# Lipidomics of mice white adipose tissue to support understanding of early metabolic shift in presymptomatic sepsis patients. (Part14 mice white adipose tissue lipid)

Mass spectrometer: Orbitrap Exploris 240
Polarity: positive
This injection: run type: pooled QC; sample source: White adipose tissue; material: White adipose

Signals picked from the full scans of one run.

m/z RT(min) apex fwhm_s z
564.534 10.10 5.4e5 9 1
794.606 10.11 2.1e6 10 1
968.213 10.11 1.4e6 10 -
870.553 10.11 1.2e6 12 -
1006.167 10.13 3.6e6 10 -
412.778 10.13 7.2e5 10 2
805.575 10.13 6.6e5 7 2
1029.283 10.14 2.1e6 10 -
1008.162 10.14 2.1e6 9 1
969.208 10.14 1.5e6 10 -
859.691 10.14 9.2e5 8 1
1000.257 10.14 7.7e5 10 1
998.249 10.14 6.0e5 7 1
967.210 10.15 1.5e6 10 -
990.188 10.15 1.5e6 9 -
1010.251 10.15 1.3e6 5 1
1076.287 10.15 7.3e5 9 1
844.652 10.15 6.8e5 7 1
871.559 10.15 5.7e5 10 1
787.529 10.16 9.8e5 10 -
787.480 10.16 5.6e5 8 -
1026.283 10.17 4.4e6 11 1
1041.300 10.17 4.3e6 11 1
1005.166 10.17 4.0e6 11 -
1040.300 10.17 3.7e6 12 -
1007.164 10.17 3.5e6 10 -
991.184 10.17 1.7e6 10 1
688.527 10.17 1.3e6 10 1
1399.072 10.18 6.6e5 4 1
740.518 10.19 7.1e5 10 -
658.541 10.21 6.4e6 9 1
663.496 10.21 3.2e6 8 1
679.470 10.22 1.6e6 10 -
1203.971 10.23 4.6e6 7 1
813.620 10.25 4.8e6 12 1
686.572 10.25 9.1e5 8 1
636.556 10.26 7.0e6 8 1
650.572 10.26 3.7e6 8 1
573.487 10.26 2.6e6 8 1
729.230 10.26 2.5e6 9 -
591.499 10.26 2.4e6 8 1
337.274 10.26 1.3e6 8 1
311.258 10.26 1.2e6 7 1
634.541 10.26 6.0e5 10 1
1065.133 10.27 6.6e5 8 1
1072.234 10.28 4.0e6 8 1
664.586 10.28 5.9e5 8 1
730.228 10.29 2.1e6 9 1
1086.250 10.29 2.0e6 10 1
1071.219 10.29 6.3e5 8 -
728.229 10.30 3.7e6 10 -
709.514 10.30 8.1e5 22 -
1077.229 10.30 6.4e5 8 1
722.529 10.31 9.1e5 22 -
761.239 10.32 1.2e6 10 -
604.494 10.33 1.5e6 8 -
1132.201 10.33 7.6e5 7 1
625.423 10.33 6.8e5 5 1
802.284 10.34 2.2e6 8 1
954.281 10.34 1.1e6 7 1
659.465 10.34 1.0e6 7 -
892.216 10.34 7.1e5 7 -
1106.170 10.35 4.8e6 9 1
1105.171 10.35 4.2e6 11 -
654.510 10.35 2.5e6 10 -
760.238 10.35 1.9e6 9 -
1148.305 10.35 7.3e5 7 -
609.450 10.35 6.8e5 6 -
1150.306 10.35 6.8e5 10 -
1146.217 10.35 6.0e5 6 -
876.267 10.36 4.0e6 10 1
1161.233 10.36 3.5e6 9 1
982.313 10.36 2.4e6 8 1
892.286 10.36 1.4e6 6 -
675.446 10.36 1.0e6 11 -
816.300 10.36 8.9e5 4 -
969.299 10.36 7.0e5 5 1
763.236 10.36 6.6e5 7 -
605.497 10.36 6.3e5 7 -
928.250 10.38 2.1e6 10 -
890.282 10.38 1.8e6 10 -
835.117 10.38 7.6e5 4 -
1104.170 10.39 4.3e6 10 -
879.265 10.39 1.7e6 7 1
655.513 10.39 1.4e6 9 -
841.172 10.39 1.3e6 8 1
855.150 10.40 4.5e6 9 1
718.574 10.40 2.5e6 13 1
746.260 10.40 1.6e6 8 1
745.622 10.40 1.5e6 9 -
1160.232 10.41 3.2e6 8 -
891.282 10.41 1.4e6 8 -
802.162 10.41 1.1e6 5 -
745.261 10.42 2.0e6 9 -
202.083 10.42 1.1e6 7 -
878.266 10.43 3.0e6 8 -
1039.315 10.44 4.1e6 14 -
860.234 10.44 2.0e6 7 -
684.556 10.44 1.8e6 10 -
822.192 10.44 1.3e6 7 -
929.250 10.44 1.2e6 9 -
1061.348 10.44 1.2e6 12 -
344.976 10.44 1.1e6 7 -
775.604 10.45 2.8e6 11 -
744.260 10.45 2.6e6 11 -
839.173 10.45 1.3e6 12 -
1000.112 10.46 3.6e6 12 -
1023.215 10.46 3.6e6 10 -
227.022 10.46 1.5e6 10 -
223.064 10.46 1.4e6 14 -
891.212 10.46 1.2e6 10 -
703.215 10.46 1.0e6 99 -
446.121 10.46 9.9e5 12 -
299.062 10.47 7.1e6 11 1
268.978 10.47 5.5e6 10 -
285.010 10.47 3.9e6 10 -
371.101 10.47 3.6e6 12 1
1007.285 10.47 2.9e6 9 -
249.826 10.47 1.9e6 12 -
250.076 10.47 1.6e6 12 -
341.018 10.47 1.3e6 10 -
281.051 10.47 1.3e6 13 -
283.031 10.47 1.2e6 9 -
203.086 10.48 7.1e6 9 -
1025.301 10.48 3.8e6 13 -
999.465 10.48 3.5e6 11 1
821.191 10.48 3.4e6 11 -
429.089 10.48 3.2e6 9 -
1015.305 10.48 1.8e6 5 -
415.037 10.48 1.4e6 10 -
250.068 10.48 1.3e6 7 -
266.999 10.48 1.2e6 9 -
250.318 10.48 8.7e5 7 -
774.601 10.49 5.0e6 13 -
999.114 10.49 3.7e6 11 -
308.026 10.49 2.7e6 10 -
445.120 10.49 2.5e6 7 -
249.577 10.49 2.3e6 11 -
983.265 10.49 2.0e6 12 -
790.536 10.49 1.6e6 11 -
430.089 10.49 1.6e6 6 -
1050.302 10.49 1.3e6 10 1
1024.304 10.49 1.3e6 11 -
249.568 10.49 1.2e6 10 -
225.043 10.51 2.5e6 11 -
1012.305 10.51 2.1e6 12 -
999.076 10.51 1.9e6 9 -
968.243 10.51 1.7e6 5 -
249.818 10.51 1.5e6 7 -
250.325 10.51 1.4e6 10 -
227.448 10.51 1.3e6 10 -
1007.233 10.51 1.3e6 4 -
744.553 10.52 6.1e6 12 1
1013.305 10.52 2.4e6 12 1
1024.216 10.52 1.7e6 11 -
227.451 10.52 1.5e6 10 -
750.559 10.53 3.3e6 8 1
1342.928 10.53 1.9e6 4 1
1049.299 10.53 1.5e6 10 -
703.214 10.53 1.2e6 8 -
269.978 10.53 1.0e6 12 -
761.589 10.53 1.0e6 6 -
764.574 10.54 5.0e6 10 1
685.435 10.55 3.5e6 8 1
748.586 10.55 1.3e6 6 -
1033.315 10.55 1.0e6 7 -
858.146 10.55 8.9e5 5 -
722.528 10.57 6.9e6 10 1
701.410 10.57 2.3e6 8 1
682.487 10.57 2.3e6 8 -
1398.990 10.57 2.1e6 8 1
704.212 10.57 6.7e5 57 -
1103.266 10.58 1.1e6 8 1
707.499 10.58 1.1e6 5 -
1073.237 10.59 1.4e6 3 -
752.563 10.59 1.0e6 6 -
794.570 10.60 1.4e6 10 1
706.495 10.60 1.2e6 6 -
796.621 10.61 1.6e6 12 1
1044.290 10.65 6.7e5 12 1
950.200 10.67 7.9e5 7 -
820.279 10.67 6.1e5 31 -
540.535 10.68 1.9e6 8 1
1043.290 10.69 1.1e6 8 -
991.236 10.69 5.5e5 10 -
818.280 10.70 1.0e6 20 -
949.199 10.70 8.3e5 10 -
951.199 10.70 7.2e5 10 1
615.438 10.70 6.3e5 8 1
1012.261 10.71 2.7e6 10 1
594.509 10.71 1.5e6 18 1
599.465 10.71 9.7e5 10 1
1042.298 10.72 1.6e6 9 -
745.594 10.73 2.3e6 15 -
1040.316 10.73 1.6e6 19 -
622.541 10.73 7.0e5 12 1
744.591 10.78 5.3e6 15 -
650.572 10.80 8.2e5 17 -
656.524 10.80 7.3e5 14 1
1042.332 10.81 1.2e6 13 -
